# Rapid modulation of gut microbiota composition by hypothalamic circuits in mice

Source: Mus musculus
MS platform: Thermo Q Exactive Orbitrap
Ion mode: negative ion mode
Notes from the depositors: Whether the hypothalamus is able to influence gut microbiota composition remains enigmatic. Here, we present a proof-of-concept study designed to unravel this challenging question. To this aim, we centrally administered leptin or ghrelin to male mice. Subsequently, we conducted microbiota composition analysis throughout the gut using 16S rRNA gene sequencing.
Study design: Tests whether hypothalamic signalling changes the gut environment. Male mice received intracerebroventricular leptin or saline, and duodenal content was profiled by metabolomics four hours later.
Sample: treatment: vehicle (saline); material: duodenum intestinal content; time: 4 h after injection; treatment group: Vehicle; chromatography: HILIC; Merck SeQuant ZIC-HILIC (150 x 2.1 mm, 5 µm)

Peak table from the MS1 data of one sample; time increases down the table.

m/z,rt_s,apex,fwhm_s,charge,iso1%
194.9893,567,6.9e4,42,-,-
189.8588,571,6.2e5,13,-,-
415.2198,571,5.7e5,16,1,22
68.9958,571,5.2e5,36,-,-
289.0693,571,3.9e5,13,-,-
257.0698,571,3.3e5,16,-,-
132.9930,571,3.2e5,29,-,-
267.1114,571,2.9e5,16,-,-
136.8644,571,2.9e5,100,-,-
211.0021,571,2.8e5,26,-,-
272.0620,571,2.2e5,13,-,-
166.9947,571,2.0e5,84,-,-
291.0663,571,1.7e5,10,-,-
169.0515,571,1.6e5,77,-,-
182.9971,571,1.5e5,29,-,-
229.0058,571,1.1e5,26,-,-
495.2219,571,1.0e5,23,-,-
191.8560,571,1.0e5,23,-,-
185.8665,571,7.5e4,23,-,-
516.2665,571,7.3e4,32,-,-
94.9726,571,6.2e4,74,-,-
160.8981,571,4.6e4,33,-,-
293.1140,574,7.5e5,13,-,-
130.9585,574,6.4e5,33,-,-
541.2981,574,3.3e5,13,-,-
146.0834,574,2.8e5,23,-,-
82.9546,574,2.0e5,42,-,-
460.2203,574,1.7e5,26,-,-
494.2372,574,1.6e5,13,-,-
458.2617,574,1.5e5,23,-,-
133.0199,574,1.2e5,71,-,-
450.2119,574,7.8e4,20,-,-
524.2491,574,6.3e4,20,-,-
124.0164,574,5.6e4,26,-,-
328.1874,574,5.6e4,13,-,-
84.9437,574,5.2e4,33,-,-
444.2461,577,5.5e5,16,-,-
210.9321,577,4.3e5,13,-,-
320.1286,577,3.6e5,19,-,-
290.1176,577,3.1e5,16,-,-
255.0577,577,3.0e5,13,-,-
559.3099,577,2.4e5,16,-,-
281.0905,577,2.4e5,20,-,-
172.9587,577,2.3e5,77,-,-
356.1054,577,2.1e5,19,-,-
132.9556,577,2.0e5,16,-,-
480.2224,577,2.0e5,20,-,-
352.1282,577,1.8e5,13,-,-
414.2357,577,1.7e5,23,-,-
130.9312,577,1.7e5,80,-,-
235.9539,577,1.6e5,10,-,-
344.1831,577,1.5e5,13,-,-
227.1041,577,1.4e5,10,-,-
170.8718,577,1.4e5,16,-,-
498.2903,577,1.3e5,19,-,-
162.9835,577,1.2e5,45,-,-
246.1177,577,1.0e5,51,-,-
154.9997,577,6.1e4,36,-,-
118.9053,577,5.9e4,61,-,-
213.0079,577,5.1e4,26,-,-
116.0730,580,7.6e5,13,-,-
642.3475,580,6.5e5,13,-,-
385.2092,580,6.1e5,16,-,-
406.1946,580,4.6e5,13,1,15
91.0281,580,2.5e5,52,-,-
210.9837,580,1.7e5,129,-,-
135.9721,580,1.6e5,77,-,-
144.9930,580,1.4e5,80,-,-
122.0868,580,1.4e5,16,-,-
296.1197,580,8.7e4,20,-,-
84.9518,580,8.0e4,39,-,-
84.0096,580,7.1e4,90,-,-
226.0128,580,7.0e4,36,-,-
100.0048,580,4.5e4,20,-,-
156.0063,580,3.9e4,45,-,-
150.0241,584,6.8e5,13,-,-
470.2616,584,4.8e5,16,-,-
394.1622,584,4.6e5,13,-,-
395.1702,584,4.6e5,13,-,-
359.1936,584,3.5e5,39,-,-
512.2683,584,3.3e5,32,-,-
314.1721,584,3.2e5,13,-,-
294.1226,584,3.2e5,20,-,-
393.1908,584,2.9e5,16,-,-
631.3320,584,2.9e5,13,-,-
83.0256,584,2.4e5,80,-,-
462.2026,584,1.8e5,16,-,-
178.9782,584,1.7e5,80,-,-
142.9829,584,1.4e5,36,-,-
701.3076,584,1.2e5,16,-,-
96.0099,584,9.7e4,93,-,-
141.9868,584,7.9e4,68,-,-
161.8768,584,6.4e4,20,-,-
457.2297,584,5.2e4,13,-,-
210.9696,584,4.7e4,23,-,-
136.0357,584,3.5e4,29,-,-
91.0273,587,3.2e5,42,-,-
456.2458,587,2.9e5,20,-,-
287.0804,587,2.0e5,16,-,-
159.8797,587,7.9e4,26,-,-
